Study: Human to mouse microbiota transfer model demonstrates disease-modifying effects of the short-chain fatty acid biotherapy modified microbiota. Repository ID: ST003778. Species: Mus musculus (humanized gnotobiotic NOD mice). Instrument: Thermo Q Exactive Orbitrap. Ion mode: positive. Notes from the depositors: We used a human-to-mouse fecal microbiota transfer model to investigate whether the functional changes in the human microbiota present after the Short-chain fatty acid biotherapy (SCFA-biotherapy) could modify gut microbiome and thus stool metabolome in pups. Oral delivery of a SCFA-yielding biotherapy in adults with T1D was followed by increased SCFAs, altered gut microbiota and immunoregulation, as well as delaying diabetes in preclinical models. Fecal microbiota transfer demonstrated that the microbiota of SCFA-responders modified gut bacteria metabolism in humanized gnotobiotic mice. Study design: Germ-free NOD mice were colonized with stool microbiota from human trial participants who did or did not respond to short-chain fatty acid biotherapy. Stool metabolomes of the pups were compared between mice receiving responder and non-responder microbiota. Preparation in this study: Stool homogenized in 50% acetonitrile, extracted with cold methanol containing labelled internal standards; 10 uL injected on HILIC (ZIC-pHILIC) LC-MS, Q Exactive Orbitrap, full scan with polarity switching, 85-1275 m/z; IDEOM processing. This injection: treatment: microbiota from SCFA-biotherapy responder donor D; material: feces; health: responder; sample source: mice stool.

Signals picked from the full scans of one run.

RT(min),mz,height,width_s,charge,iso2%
5.10,226.181,1.2e6,32,-,-
5.10,185.118,1.2e6,24,-,-
5.10,421.211,1.1e6,22,-,-
5.11,238.071,4.8e6,29,1,-
5.11,297.182,3.2e6,27,-,-
5.11,272.161,1.5e6,17,-,-
5.11,361.140,1.1e6,36,-,-
5.11,234.149,1.1e6,36,-,-
5.13,195.123,3.5e6,18,-,-
5.13,327.155,2.2e6,37,-,-
5.13,300.193,1.1e6,21,-,-
5.13,302.123,1.1e6,20,-,-
5.14,353.171,1.7e6,40,-,-
5.14,253.144,1.6e6,53,-,-
5.14,310.274,1.4e6,46,-,-
5.14,397.178,1.3e6,32,-,-
5.14,283.129,1.3e6,26,-,-
5.16,471.348,3.1e6,45,-,-
5.16,423.362,2.1e6,49,-,-
5.16,270.180,1.7e6,15,-,-
5.16,421.347,1.7e6,41,-,-
5.16,227.165,1.2e6,38,-,-
5.16,433.332,1.2e6,38,-,-
5.16,556.156,1.1e6,19,-,-
5.17,322.129,1.8e6,27,-,-
5.17,377.267,1.6e6,24,-,-
5.17,441.202,1.5e6,18,-,-
5.17,234.134,1.4e6,44,-,-
5.17,389.194,1.2e6,11,-,-
5.19,459.381,1.4e6,48,-,-
5.19,229.182,1.2e6,19,-,-
5.21,254.150,3.1e6,35,-,-
5.21,490.390,1.6e6,29,-,-
5.21,364.139,1.5e6,20,-,-
5.21,659.202,1.3e6,35,-,-
5.21,472.351,1.2e6,45,-,-
5.21,258.098,1.1e6,15,-,-
5.21,251.139,1.1e6,45,-,-
5.24,133.101,1.8e6,69,-,-
5.24,437.342,1.3e6,49,-,-
5.25,628.188,1.2e6,38,-,-
5.28,441.204,1.9e6,15,-,-
5.28,217.108,1.4e6,49,-,-
5.28,385.214,1.4e6,34,1,-
5.30,235.170,5.4e6,65,-,-
5.30,426.262,1.3e6,22,-,-
5.30,276.145,1.1e6,38,-,-
5.31,246.170,5.4e6,72,-,-
5.31,273.182,3.1e6,31,-,-
5.31,228.160,1.7e6,56,-,-
5.31,369.177,1.5e6,23,-,-
5.31,304.188,1.4e6,25,-,-
5.31,209.154,1.3e6,37,-,-
5.31,443.352,1.3e6,35,-,-
5.31,425.341,1.2e6,36,-,-
5.31,241.180,1.1e6,41,-,-
5.33,309.087,2.9e6,37,-,-
5.36,271.191,3.2e6,36,-,-
5.36,489.358,1.4e6,52,-,-
5.36,371.193,1.3e6,22,-,-
5.37,223.170,3.2e6,35,1,-
5.39,288.180,1.7e6,25,-,-
5.39,282.146,1.2e6,41,-,-
5.39,251.127,1.1e6,74,-,-
5.40,198.113,1.3e6,35,-,-
5.40,468.254,1.3e6,21,-,-
5.42,316.152,1.3e6,12,-,-
5.43,236.173,1.3e6,33,-,-
5.43,473.214,1.2e6,36,-,-
5.43,475.377,1.1e6,49,-,-
5.45,259.097,1.6e6,49,-,-
5.45,100.079,1.1e6,13,-,-
5.46,104.071,1.6e6,38,-,-
5.48,271.154,1.6e6,47,-,-
5.49,473.363,4.7e6,48,1,-
5.49,458.371,3.4e6,45,-,-
5.49,294.067,2.3e6,35,-,-
5.49,306.191,1.5e6,27,-,-
5.51,248.092,1.8e6,44,-,-
5.51,171.066,1.4e6,53,-,-
5.54,311.183,1.7e6,26,-,-
5.54,354.155,1.4e6,15,-,-
5.55,491.372,2.9e6,47,-,-
5.57,100.079,1.3e6,5,-,-
5.61,442.377,3.0e6,55,-,-
5.61,309.038,1.5e6,32,-,-
5.63,217.064,1.1e6,40,-,-
5.64,563.138,1.2e6,32,-,-
5.66,325.155,1.5e6,29,-,-
5.67,508.401,1.8e6,46,-,-
5.67,366.154,1.1e6,24,-,-
5.69,138.092,1.2e6,50,-,-
5.72,121.065,2.2e6,84,-,-
5.77,453.343,1.6e6,17,-,-
5.77,425.310,1.3e6,11,-,-
5.78,263.142,3.2e6,12,-,-
5.78,374.244,2.5e6,26,1,-
5.78,391.286,1.9e6,15,-,-
5.78,332.219,1.8e6,10,-,-
5.78,591.319,1.6e6,11,-,-
5.78,304.103,1.5e6,35,-,-
5.80,405.218,2.2e6,17,-,-
5.80,271.058,1.4e6,40,-,-
5.80,333.157,1.3e6,15,-,-
5.80,219.138,1.1e6,14,-,-
5.80,274.108,1.1e6,17,-,-
5.81,431.278,2.5e6,17,1,-
5.81,227.128,2.2e6,41,-,-
5.81,222.078,1.5e6,67,-,-
5.83,195.123,4.2e6,6,-,-
5.83,355.264,3.0e6,8,-,-
5.83,412.306,1.4e6,14,-,-
5.83,247.130,1.3e6,44,-,-
5.83,501.245,1.2e6,15,-,-
5.83,271.166,1.1e6,16,-,-
5.84,373.275,2.8e6,13,1,-
5.84,367.210,2.4e6,13,-,-
5.84,302.209,2.4e6,9,-,-
5.84,355.186,2.1e6,15,-,-
5.84,542.272,2.0e6,12,-,-
5.84,359.229,1.8e6,14,-,-
5.84,379.212,1.5e6,9,-,-
5.84,364.270,1.5e6,5,-,-
5.84,245.139,1.4e6,14,-,-
5.84,320.113,1.3e6,18,-,-
5.84,395.301,1.3e6,11,-,-
5.84,208.097,1.3e6,24,-,-
5.84,293.212,1.2e6,12,-,-
5.84,319.166,1.1e6,15,-,-
5.86,344.183,4.6e6,12,-,-
5.86,332.183,4.1e6,12,-,-
5.86,309.206,4.0e6,8,-,-
5.86,240.124,4.0e6,30,-,-
5.86,209.118,3.5e6,10,-,-
5.86,281.150,3.5e6,17,-,-
5.86,338.173,2.9e6,8,-,-
5.86,425.238,2.9e6,9,1,-
5.86,222.113,2.7e6,7,-,-
5.86,378.249,2.6e6,8,-,-
5.86,397.197,2.5e6,7,-,-
5.86,257.150,2.5e6,9,-,-
5.86,328.153,2.4e6,5,-,-
5.86,291.196,2.3e6,10,-,-
5.86,265.119,2.2e6,28,-,-
5.86,410.164,1.8e6,9,-,-
5.86,347.243,1.7e6,6,-,-
5.86,318.203,1.7e6,9,-,-
5.86,232.097,1.5e6,6,-,-
5.86,549.294,1.5e6,12,-,-
5.86,389.171,1.5e6,9,-,-
5.86,362.172,1.5e6,10,-,-
5.86,450.177,1.5e6,15,-,-
5.86,311.222,1.4e6,5,-,-
5.86,369.226,1.3e6,11,-,-
5.86,444.213,1.2e6,15,-,-
5.86,661.306,1.2e6,16,-,-
5.86,383.205,1.2e6,9,-,-
5.86,303.134,1.2e6,29,-,-
5.86,305.150,1.2e6,12,-,-
5.86,296.162,1.2e6,18,-,-
5.86,448.229,1.2e6,14,-,-
5.86,137.096,1.1e6,11,-,-
5.86,336.192,1.1e6,18,-,-
5.86,325.201,1.1e6,13,-,-
5.87,229.144,4.3e6,7,-,-
5.87,267.134,2.7e6,91,-,-
5.87,266.139,2.6e6,10,-,-
5.87,256.118,2.5e6,42,-,-
5.87,395.181,2.4e6,18,1,-
5.87,242.114,2.2e6,13,-,-
5.87,275.161,2.1e6,12,-,-
5.87,323.161,2.1e6,14,-,-
5.87,210.077,2.0e6,25,-,-
5.87,326.173,1.8e6,15,-,-
5.87,327.217,1.6e6,7,-,-
5.87,240.069,1.5e6,7,-,-
5.87,195.138,1.4e6,10,-,-
5.87,329.151,1.3e6,9,-,-
5.87,453.235,1.2e6,42,-,-
5.87,319.128,1.2e6,26,-,-
5.87,696.397,1.1e6,9,-,-
5.87,541.266,1.1e6,14,-,-
5.87,367.151,1.1e6,27,-,-
5.87,255.159,1.1e6,18,-,-
5.89,369.165,3.8e6,7,-,-
5.89,279.136,3.6e6,29,-,-
5.89,190.108,3.5e6,32,-,-
5.89,276.181,2.7e6,11,-,-
5.89,246.124,2.5e6,9,-,-
5.89,320.162,1.7e6,15,-,-
5.89,616.187,1.5e6,23,-,-
5.89,270.134,1.3e6,54,-,-
5.89,273.124,1.3e6,7,-,-
5.89,319.142,1.3e6,5,-,-
5.89,296.149,1.2e6,43,-,-
5.89,359.181,1.1e6,18,-,-
5.90,262.165,2.4e6,62,-,-
5.90,249.127,2.1e6,11,-,-
5.90,184.097,1.9e6,37,-,-
5.90,339.156,1.7e6,23,-,-
